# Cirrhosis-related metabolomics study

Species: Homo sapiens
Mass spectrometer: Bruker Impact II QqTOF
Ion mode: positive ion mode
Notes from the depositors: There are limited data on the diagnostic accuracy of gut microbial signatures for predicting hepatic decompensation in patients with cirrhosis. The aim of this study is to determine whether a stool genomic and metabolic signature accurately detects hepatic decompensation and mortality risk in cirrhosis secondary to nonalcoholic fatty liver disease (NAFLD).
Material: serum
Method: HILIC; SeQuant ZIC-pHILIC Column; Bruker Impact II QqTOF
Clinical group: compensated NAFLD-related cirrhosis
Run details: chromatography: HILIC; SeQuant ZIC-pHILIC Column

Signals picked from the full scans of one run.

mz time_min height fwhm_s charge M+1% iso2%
283.262 1.07 1.0e3 18 - - -
255.232 1.07 6.6e2 30 - - -
166.097 1.07 6.4e2 27 - - -
146.081 1.07 6.0e2 13 - - -
141.113 1.07 5.1e2 7 - - -
113.060 1.08 8.7e2 11 - - -
107.071 1.08 3.7e2 8 - - -
269.247 1.11 9.0e2 44 - - -
240.054 1.13 8.1e2 62 - - -
376.341 1.13 7.5e2 25 - - -
109.076 1.13 6.2e2 11 - - -
168.071 1.14 7.7e2 14 - - -
115.070 1.14 5.3e2 8 - - -
325.311 1.17 6.4e2 10 - - -
199.169 1.17 3.6e2 10 - - -
949.583 1.20 1.6e3 7 - - -
725.281 1.20 1.4e3 8 - - -
564.347 1.20 1.2e3 9 - - -
147.113 1.20 4.5e2 15 - - -
535.332 1.21 8.2e2 8 - - -
440.270 1.21 5.9e2 10 - - -
663.456 1.24 1.8e3 10 - - -
546.363 1.24 7.6e2 7 - - -
590.392 1.24 7.5e2 10 - - -
508.315 1.24 6.1e2 9 - - -
481.298 1.25 1.3e3 12 - - -
463.287 1.25 1.2e3 12 1 38 -
460.291 1.25 8.0e2 15 - - -
458.314 1.25 6.0e2 10 - - -
364.342 1.25 4.4e2 7 - - -
502.337 1.27 9.2e2 12 - - -
488.323 1.27 8.0e2 8 - - -
532.349 1.27 7.1e2 10 - - -
444.301 1.27 6.5e2 10 - - -
576.379 1.27 6.1e2 12 - - -
336.311 1.27 6.1e2 4 - - -
722.470 1.27 5.5e2 8 - - -
510.436 1.27 5.2e2 7 - - -
378.356 1.27 4.0e2 6 - - -
634.418 1.30 6.2e2 6 - - -
163.133 1.30 6.1e2 9 - - -
408.148 1.31 7.3e2 7 - - -
511.272 1.31 7.0e2 5 - - -
533.353 1.31 6.4e2 15 - - -
358.241 1.32 1.1e3 12 - - -
152.082 1.32 4.9e2 16 - - -
380.340 1.32 4.2e2 6 - - -
456.383 1.34 1.6e3 13 1 41 -
316.194 1.34 1.2e3 10 - - -
264.053 1.34 1.1e3 14 - - -
504.320 1.34 5.3e2 7 - - -
459.263 1.34 5.3e2 15 - - -
439.359 1.36 1.7e3 14 1 38 -
574.338 1.36 9.1e2 17 - - -
264.056 1.36 8.0e2 11 - - -
513.287 1.36 6.0e2 16 - - -
678.433 1.36 4.6e2 5 - - -
439.355 1.40 1.2e3 13 - - -
167.070 1.40 5.9e2 6 - - -
380.115 1.40 5.1e2 8 - - -
113.060 1.40 5.0e2 9 - - -
388.253 1.40 1.4e3 16 - - -
354.100 1.40 6.0e2 9 - - -
540.337 1.40 4.3e2 11 - - -
363.174 1.40 3.9e2 9 - - -
524.361 1.44 2.1e3 13 1 36 -
117.090 1.44 6.0e2 18 - - -
394.134 1.44 4.9e2 6 - - -
390.268 1.44 1.3e3 16 - - -
300.288 1.44 9.2e2 10 - - -
528.337 1.44 8.4e2 18 - - -
111.055 1.44 6.7e2 24 - - -
313.142 1.44 5.9e2 7 - - -
443.243 1.47 1.7e3 10 - - -
602.409 1.47 1.6e3 14 1 39 -
316.284 1.47 1.2e3 12 - - -
232.063 1.47 1.0e3 9 - - -
681.493 1.47 6.3e2 12 - - -
557.371 1.47 4.0e2 9 - - -
521.292 1.49 7.4e2 16 - - -
281.247 1.51 1.7e3 12 - - -
780.529 1.51 9.4e2 9 - - -
410.266 1.51 9.1e2 9 - - -
600.394 1.51 8.9e2 18 - - -
436.284 1.51 6.5e2 9 - - -
554.355 1.54 1.4e3 13 - - -
556.367 1.54 1.2e3 23 - - -
628.424 1.54 9.9e2 15 - - -
626.409 1.54 9.2e2 21 - - -
340.178 1.54 8.6e2 15 - - -
572.359 1.54 6.4e2 11 - - -
554.350 1.57 1.3e3 29 - - -
152.082 1.57 5.7e2 7 - - -
349.276 1.59 8.6e2 6 - - -
90.056 1.59 8.4e2 18 - - -
411.089 1.63 2.2e3 10 - - -
430.112 1.63 1.2e3 9 - - -
571.377 1.63 8.0e2 9 - - -
618.404 1.69 1.2e3 18 - - -
455.351 1.69 8.5e2 14 - - -
649.149 1.69 1.8e3 6 - - -
570.346 1.69 1.3e3 12 - - -
521.420 1.84 2.2e3 12 - - -
607.095 1.94 2.5e3 12 3 109 -
553.725 1.94 2.4e3 12 - - -
435.311 1.99 2.4e3 12 - - -
725.504 1.99 2.4e3 53 - - -
621.771 1.99 2.3e3 12 - - -
886.616 1.99 2.2e3 29 - - -
997.700 1.99 2.0e3 12 - - -
893.620 1.99 1.9e3 27 - - -
685.143 2.04 2.4e3 12 3 127 -
719.166 2.04 2.4e3 24 - - -
661.789 2.09 2.5e3 18 - - -
709.494 2.09 2.5e3 50 3 110 -
753.191 2.09 2.4e3 18 3 120 -
699.820 2.09 2.4e3 21 3 115 -
926.635 2.09 2.4e3 21 - - -
777.872 2.09 2.4e3 24 3 103 -
714.828 2.09 2.3e3 18 3 97 -
797.217 2.09 2.3e3 15 3 127 -
826.570 2.14 2.4e3 29 - - -
733.843 2.14 2.3e3 18 3 102 -
763.195 2.14 2.2e3 24 - - -
696.483 2.14 2.1e3 18 - - -
773.199 2.14 2.0e3 21 3 182 -
897.621 2.14 2.0e3 44 - - -
748.852 2.19 2.5e3 15 3 93 -
843.090 2.19 2.0e3 50 - - -
456.318 2.24 2.5e3 12 - - -
756.023 2.24 2.2e3 32 - - -
890.617 2.24 2.2e3 32 - - -
657.457 2.24 2.0e3 29 - - -
791.805 2.24 2.0e3 35 - - -
748.024 2.24 1.9e3 35 - - -
817.569 2.29 2.6e3 45 - - -
255.159 2.29 2.5e3 18 - - -
875.607 2.29 2.4e3 33 - - -
403.233 2.29 2.4e3 12 - - -
821.076 2.29 2.4e3 35 - - -
784.798 2.29 2.1e3 32 - - -
799.311 2.29 2.0e3 32 - - -
759.279 2.29 2.0e3 32 - - -
810.066 2.29 1.9e3 30 - - -
766.290 2.29 1.9e3 20 2 97 -
839.088 2.29 1.6e3 15 - - -
817.322 2.33 2.2e3 32 - - -
726.009 2.33 2.0e3 23 - - -
806.316 2.33 1.8e3 36 - - -
809.814 2.33 1.7e3 18 - - -
769.791 2.33 1.6e3 27 - - -
861.104 2.33 1.6e3 17 2 142 -
821.324 2.33 1.6e3 71 - - -
211.132 2.38 2.4e3 15 - - -
842.839 2.38 2.3e3 50 2 66 -
742.122 2.38 2.0e3 62 - - -
745.124 2.38 1.9e3 95 - - -
756.932 2.38 1.9e3 74 - - -
753.930 2.38 1.9e3 68 - - -
792.303 2.38 1.8e3 36 - - -
795.805 2.38 1.6e3 29 - - -
774.044 2.38 1.6e3 33 - - -
846.841 2.38 1.6e3 36 - - -
751.775 2.38 1.5e3 27 - - -
153.090 2.38 1.5e3 24 - - -
686.684 2.38 1.4e3 33 - - -
117.091 2.43 2.4e3 21 - - -
672.470 2.43 2.2e3 50 - - -
748.125 2.43 1.8e3 83 - - -
710.301 2.43 1.8e3 62 - - -
818.566 2.43 1.8e3 36 - - -
839.338 2.43 1.7e3 53 - - -
771.342 2.43 1.6e3 95 - - -
739.122 2.43 1.6e3 65 - - -
724.709 2.43 1.6e3 77 - - -
715.904 2.43 1.6e3 68 - - -
777.791 2.43 1.5e3 36 - - -
490.321 2.43 1.5e3 15 - - -
446.294 2.48 2.3e3 15 - - -
716.500 2.48 2.3e3 83 - - -
736.319 2.48 2.1e3 71 - - -
742.323 2.48 2.0e3 74 - - -
853.846 2.48 1.8e3 41 - - -
724.909 2.48 1.8e3 68 - - -
689.686 2.48 1.8e3 59 - - -
733.715 2.48 1.7e3 119 - - -
756.733 2.48 1.7e3 71 - - -
687.479 2.48 1.6e3 42 - - -
718.706 2.48 1.6e3 59 - - -
715.705 2.48 1.6e3 50 - - -
589.303 2.48 1.5e3 47 - - -
709.902 2.48 1.5e3 59 - - -
765.739 2.48 1.4e3 33 - - -
701.491 2.53 2.6e3 62 - - -
759.735 2.53 2.3e3 71 - - -
740.466 2.53 2.1e3 15 - - -
172.132 2.53 1.9e3 21 - - -
686.484 2.53 1.9e3 33 - - -
634.402 2.53 1.9e3 12 - - -
704.302 2.53 1.7e3 30 - - -
